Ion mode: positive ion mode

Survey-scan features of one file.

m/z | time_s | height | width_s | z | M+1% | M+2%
237.074 | 681 | 3.8e3 | 14 | - | - | -
272.933 | 681 | 3.4e3 | 3 | - | - | -
218.974 | 682 | 4.9e3 | 3 | - | - | -
257.979 | 682 | 4.3e3 | 3 | - | - | -
145.002 | 682 | 3.2e3 | 11 | - | - | -
247.891 | 683 | 4.2e3 | 13 | - | - | -
248.900 | 683 | 4.1e3 | 9 | - | - | -
276.895 | 683 | 4.0e3 | 8 | - | - | -
231.904 | 683 | 3.8e3 | 2 | - | - | -
273.951 | 683 | 1.3e4 | 8 | - | - | -
355.036 | 683 | 3.6e3 | 3 | - | - | -
279.907 | 684 | 3.8e3 | 2 | - | - | -
220.023 | 685 | 4.6e3 | 5 | - | - | -
279.089 | 686 | 5.5e3 | 5 | - | - | -
176.553 | 686 | 3.7e3 | 25 | - | - | -
279.910 | 687 | 4.2e3 | 4 | - | - | -
232.927 | 688 | 5.5e3 | 17 | - | - | -
272.933 | 689 | 4.5e3 | 7 | - | - | -
255.010 | 689 | 3.0e3 | 3 | - | - | -
273.951 | 690 | 1.3e4 | 12 | - | - | -
198.939 | 690 | 1.9e4 | 1 | - | - | -
188.919 | 690 | 1.3e4 | 2 | - | - | -
350.833 | 690 | 1.1e4 | 2 | - | - | -
258.892 | 690 | 1.0e4 | 2 | - | - | -
100.110 | 690 | 9.1e3 | 2 | - | - | -
77.043 | 690 | 4.8e3 | 3 | - | - | -
427.997 | 690 | 3.8e3 | 2 | - | - | -
129.068 | 690 | 3.6e3 | 2 | - | - | -
317.050 | 690 | 3.0e3 | 12 | - | - | -
355.044 | 691 | 3.5e3 | 4 | - | - | -
220.169 | 692 | 4.5e3 | 3 | - | - | -
237.074 | 692 | 4.2e3 | 10 | - | - | -
325.918 | 692 | 3.1e3 | 6 | - | - | -
255.942 | 693 | 9.0e3 | 5 | - | - | -
146.976 | 693 | 3.4e3 | 33 | - | - | -
355.038 | 693 | 3.3e3 | 22 | - | - | -
219.896 | 694 | 4.3e3 | 3 | - | - | -
241.979 | 694 | 3.2e3 | 4 | - | - | -
272.933 | 694 | 3.7e3 | 5 | - | - | -
220.023 | 695 | 4.9e3 | 9 | - | - | -
